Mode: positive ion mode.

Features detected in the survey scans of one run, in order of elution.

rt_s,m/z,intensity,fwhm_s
4,159.967,1.4e1,11
6,143.957,1.7e1,4
10,142.958,1.2e1,7
11,117.935,2.3e1,4
12,143.962,2.1e1,5
18,143.961,3.2e1,6
19,135.950,1.2e1,4
19,112.956,1.1e1,3
20,117.935,2.2e1,13
20,182.978,1.1e1,3
21,145.935,2.3e1,4
22,118.943,1.7e1,10
24,135.946,1.2e1,5
27,118.943,1.6e1,6
28,113.963,4.4e1,4
31,186.955,1.8e1,5
31,143.960,1.8e1,8
31,135.947,1.3e1,3
33,186.960,2.4e1,16
33,142.963,1.3e1,3
33,145.933,2.8e1,7
33,112.956,1.1e1,3
34,143.957,1.9e1,8
35,135.942,1.0e1,9
36,117.937,2.8e1,10
36,145.929,2.0e1,6
36,139.965,1.2e1,5
38,112.956,1.2e1,4
39,107.956,1.3e1,4
40,146.162,3.1e1,5
42,203.920,1.9e1,3
42,270.945,5.0e1,4
42,100.024,4.7e1,5
42,644.855,4.6e1,3
42,445.830,3.5e1,4
42,612.880,3.2e1,3
42,105.004,3.0e1,4
42,132.998,2.5e1,4
42,156.018,2.4e1,3
42,130.020,2.2e1,4
42,754.860,1.9e1,3
42,901.776,1.7e1,3
43,643.856,5.1e1,3
43,215.914,4.6e1,4
43,117.944,4.5e1,3
43,269.951,4.3e1,4
43,256.942,4.2e1,3
43,263.928,3.9e1,3
43,613.862,3.3e1,3
43,450.897,2.7e1,4
43,611.881,2.6e1,3
43,116.986,2.5e1,5
43,757.831,1.7e1,3
43,358.849,1.6e1,3
43,153.032,1.5e1,4
43,367.873,1.4e1,3
43,153.952,1.2e1,4
43,900.777,1.2e1,3
43,443.872,3.2e1,3
43,265.929,3.0e1,3
43,411.917,2.9e1,3
43,152.036,2.9e1,3
43,610.886,2.1e1,3
43,674.812,1.8e1,3
43,257.935,1.1e1,4
44,149.953,3.4e1,4
46,360.829,5.6e1,3
47,956.534,5.7e1,4
47,955.543,5.0e1,3
47,1159.462,4.4e1,3
47,1165.447,5.2e1,2
47,1182.465,5.0e1,3
47,1528.279,4.9e1,3
48,1150.462,4.4e1,3
50,133.060,4.8e1,3
50,293.145,4.5e1,2
50,131.053,5.3e1,3
50,456.889,2.5e1,5
50,328.999,2.3e1,3
51,120.068,4.9e1,2
51,131.056,4.8e1,5
51,294.129,3.3e1,2
51,521.915,1.9e1,2
52,118.087,4.8e1,3
52,203.050,4.5e1,5
52,502.805,1.2e1,4
53,564.208,4.7e1,2
54,513.119,2.3e1,3
56,1751.022,4.3e1,3
56,115.040,3.4e1,4
57,327.116,4.3e1,2
57,1080.258,4.3e1,4
57,1567.478,3.5e1,3
57,204.083,3.5e1,3
57,1569.473,2.8e1,4
57,1227.374,5.5e1,2
57,1080.279,5.3e1,5
57,1054.811,4.4e1,4
57,1225.866,3.9e1,2
57,784.214,3.7e1,4
57,106.049,2.4e1,8
57,1050.307,2.3e1,4
57,1407.900,2.3e1,3
58,883.748,5.8e1,4
58,1750.029,5.6e1,4
58,146.090,5.3e1,2
58,696.206,5.0e1,2
58,1409.440,4.9e1,3
58,360.146,4.3e1,3
58,475.177,4.0e1,4
58,1125.313,3.6e1,5
58,370.075,3.0e1,5
58,741.158,2.6e1,3
58,525.660,2.6e1,4
59,414.046,5.3e1,6
59,614.064,1.3e1,5
59,797.129,4.6e1,4
59,777.126,3.6e1,4
59,839.128,3.1e1,4
59,861.125,2.6e1,3
59,1544.362,2.4e1,4
59,1141.233,2.0e1,3
59,1123.261,1.2e1,2
60,776.106,4.3e1,3
60,219.098,3.2e1,5
60,455.003,1.8e1,4
60,494.007,2.5e1,7
60,433.014,2.0e1,6
60,501.029,1.8e1,4
61,591.984,1.2e1,3
62,495.012,5.3e1,10
62,397.042,3.9e1,7
62,306.002,2.6e1,4
62,293.060,1.2e1,6
63,157.010,3.4e1,10
64,128.950,1.4e1,7
64,378.019,1.1e1,4
64,143.032,1.1e1,4
64,396.031,5.1e1,4
64,141.963,1.7e1,6
64,497.009,1.6e1,6
65,304.151,1.1e1,4
65,531.061,2.9e1,7
66,277.027,3.9e1,4
66,286.923,1.7e1,4
66,285.919,1.2e1,3
66,277.972,4.9e1,8
66,368.002,2.4e1,4
66,530.054,1.5e1,3
67,322.970,2.6e1,4
67,205.952,2.3e1,6
67,321.968,2.1e1,4
67,158.954,1.2e1,5
67,219.095,1.4e1,5
68,111.035,1.0e1,12
68,139.038,3.0e1,6
68,362.994,2.9e1,5
69,325.040,3.7e1,4
69,348.072,3.1e1,4
69,134.044,2.0e1,5
70,305.132,1.2e1,5
70,487.040,1.3e1,5
71,113.964,2.5e1,12
72,115.036,1.2e1,3
73,158.965,2.2e1,6
73,396.037,3.7e1,5
74,383.074,4.1e1,5
74,495.012,2.3e1,9
74,130.971,2.0e1,6
75,277.104,5.3e1,4
75,366.105,1.3e1,4
75,128.954,2.7e1,22
76,152.054,3.4e1,4
76,263.017,5.3e1,2
76,158.960,2.5e1,6
77,275.988,5.1e1,4
77,460.197,4.6e1,3
77,152.057,2.5e1,5
77,115.039,1.4e1,5
77,143.960,1.5e1,6
78,261.056,5.1e1,4
78,112.049,3.5e1,3
79,136.058,5.6e1,4
79,130.088,2.6e1,3
80,158.965,2.8e1,5
80,124.037,2.7e1,4
80,601.068,1.8e1,3
83,461.982,1.1e1,4
84,469.952,1.2e1,5
84,231.008,2.5e1,5
84,285.961,1.9e1,4
84,101.021,1.1e1,3
85,134.040,1.7e1,3
85,104.052,3.7e1,3
85,435.955,1.5e1,5
85,246.981,1.4e1,3
85,145.008,1.4e1,3
86,269.970,2.2e1,6
86,191.022,1.8e1,4
86,123.058,1.2e1,3
86,308.088,1.2e1,5
87,189.038,1.6e1,13
87,113.967,2.6e1,10
87,115.038,1.4e1,7
88,261.052,3.2e1,11
88,128.950,2.1e1,3
88,257.951,1.5e1,4
89,222.060,5.6e1,3
89,451.983,2.6e1,5
89,589.056,1.5e1,5
89,329.931,1.2e1,5
89,405.978,4.9e1,2
89,322.586,3.1e1,4
90,157.013,4.9e1,4
90,394.979,3.3e1,2
90,189.127,3.1e1,2
90,568.138,3.0e1,4
90,147.031,2.5e1,3
90,230.992,2.3e1,4
90,674.170,1.8e1,3
90,409.014,1.7e1,3
90,147.078,1.2e1,9
90,111.009,4.8e1,4
90,440.977,4.6e1,2
90,406.143,3.0e1,3
90,435.005,1.4e1,3
90,415.097,1.3e1,4
91,201.955,2.7e1,5
91,187.110,2.4e1,3
91,140.000,1.4e1,4
91,588.061,1.1e1,4
92,348.065,4.6e1,6
92,261.058,3.3e1,3
92,127.042,1.3e1,4
92,188.092,2.7e1,4
92,112.962,1.1e1,3
94,143.960,1.9e1,3
94,247.046,1.1e1,6
95,130.967,3.5e1,12
95,256.128,3.4e1,8
95,365.107,2.5e1,7
96,148.060,1.6e1,3
96,170.077,1.5e1,3
97,514.131,2.2e1,4
97,228.967,4.5e1,5
98,381.074,2.1e1,6
99,229.148,1.7e1,3
99,147.046,1.3e1,6
100,158.963,4.5e1,12
100,322.583,3.0e1,5
101,127.041,1.3e1,9
102,166.059,2.9e1,8
102,182.083,2.3e1,10
102,121.065,1.8e1,8
104,305.971,1.2e1,4
104,322.584,3.1e1,5
104,365.101,1.9e1,8
105,186.956,1.6e1,11
105,148.058,1.3e1,2
105,128.037,1.1e1,2
105,385.089,1.4e1,4
106,143.961,1.8e1,4
106,117.934,1.7e1,6
107,190.071,1.8e1,4
107,381.088,1.3e1,4
109,323.080,4.2e1,3
109,696.078,1.4e1,6
109,212.055,1.0e1,6
110,385.078,3.0e1,5
110,313.570,1.1e1,4
111,102.128,1.1e1,4
111,343.986,2.2e1,3
111,267.057,1.9e1,3
111,310.144,1.9e1,3
111,111.030,1.2e1,4
112,229.155,5.2e1,4
112,159.025,1.5e1,4
112,186.959,1.5e1,5
112,205.034,3.9e1,5
113,130.049,5.6e1,4
113,289.974,5.0e1,3
113,666.062,5.0e1,3
113,538.123,4.9e1,5
113,298.563,3.6e1,3
113,189.959,3.2e1,3
113,217.954,3.2e1,2
113,275.562,2.6e1,4
113,269.567,1.5e1,4
113,261.975,1.2e1,3
114,259.043,5.4e1,6
114,113.964,3.8e1,21
114,261.058,2.4e1,5
114,643.159,1.6e1,3
114,241.152,3.6e1,16
114,245.033,2.9e1,5
114,213.980,2.6e1,3
116,130.968,3.5e1,5
116,247.128,3.3e1,3
117,169.013,3.2e1,3
119,229.155,3.5e1,4
119,260.154,2.5e1,3
120,186.959,1.8e1,5
121,143.958,1.3e1,4
122,322.084,1.1e1,4
122,112.959,1.0e1,6
123,116.071,2.6e1,3
123,258.145,2.0e1,2
123,288.201,1.8e1,3
124,186.078,1.2e1,5
124,137.052,1.1e1,5
125,229.157,2.4e1,5
125,111.021,2.2e1,4
126,114.970,1.3e1,9
127,143.955,1.0e1,5
128,171.026,1.5e1,4
128,241.158,1.6e1,3
129,128.952,4.5e1,25
129,112.953,1.3e1,9
130,478.107,3.1e1,3
131,145.928,1.6e1,9
132,481.097,2.6e1,5
132,111.025,1.2e1,4
132,569.144,1.0e1,2
133,114.971,1.6e1,4
135,269.108,1.6e1,3
136,275.113,4.9e1,2
137,335.127,5.8e1,3
137,111.029,1.2e1,5
137,351.112,1.2e1,5
139,538.127,4.5e1,3
139,109.028,1.2e1,4
141,186.957,2.5e1,11
142,114.967,1.2e1,8
143,128.950,4.4e1,4
143,374.103,1.8e1,2
144,115.964,1.1e1,6
145,111.021,1.7e1,8
145,158.002,1.2e1,3
145,114.973,1.1e1,11
146,143.065,1.1e1,5
147,322.081,1.1e1,6
148,138.055,1.8e1,3
148,115.967,1.2e1,5
149,130.967,5.1e1,35
149,186.956,2.9e1,21
151,116.071,1.4e1,3
152,219.966,5.8e1,2
152,189.958,4.6e1,3
152,171.028,4.3e1,3
153,103.054,2.7e1,2
154,131.049,4.1e1,5
154,452.162,1.6e1,5
155,188.036,1.7e1,3
156,137.059,3.7e1,3
156,114.968,1.6e1,2
157,434.152,3.4e1,7
157,128.952,3.7e1,12
157,368.096,3.6e1,3
157,112.961,1.3e1,7
159,155.033,3.3e1,3
159,114.971,1.4e1,5
160,382.171,2.4e1,3
161,157.132,1.0e1,4
161,281.149,4.8e1,3
167,404.151,5.4e1,4
167,331.001,2.5e1,3
167,243.131,1.5e1,4
168,308.089,3.9e1,4
169,422.163,1.3e1,4
170,186.955,2.9e1,18
171,231.970,1.8e1,4
173,189.122,2.4e1,4
175,114.970,1.2e1,7
177,141.959,3.9e1,9
177,115.965,1.1e1,19
178,111.018,2.1e1,5
183,502.120,5.0e1,4
185,154.987,1.6e1,3
185,117.935,1.2e1,3
185,253.119,2.6e1,3
186,128.952,4.6e1,52
187,229.156,4.5e1,8
187,141.960,3.6e1,10
187,757.171,3.9e1,4
188,229.151,3.5e1,6
189,130.967,5.3e1,46
189,111.017,2.8e1,11
189,169.980,1.1e1,5
189,158.003,1.0e1,4
190,701.182,1.4e1,3
192,115.963,1.6e1,10
192,209.094,1.7e1,4
193,192.070,2.2e1,5
194,483.047,3.1e1,3
194,165.051,1.6e1,4
194,141.957,3.4e1,4
195,114.966,1.4e1,9
196,114.972,1.4e1,11
197,111.981,1.3e1,5
197,112.013,1.0e1,3
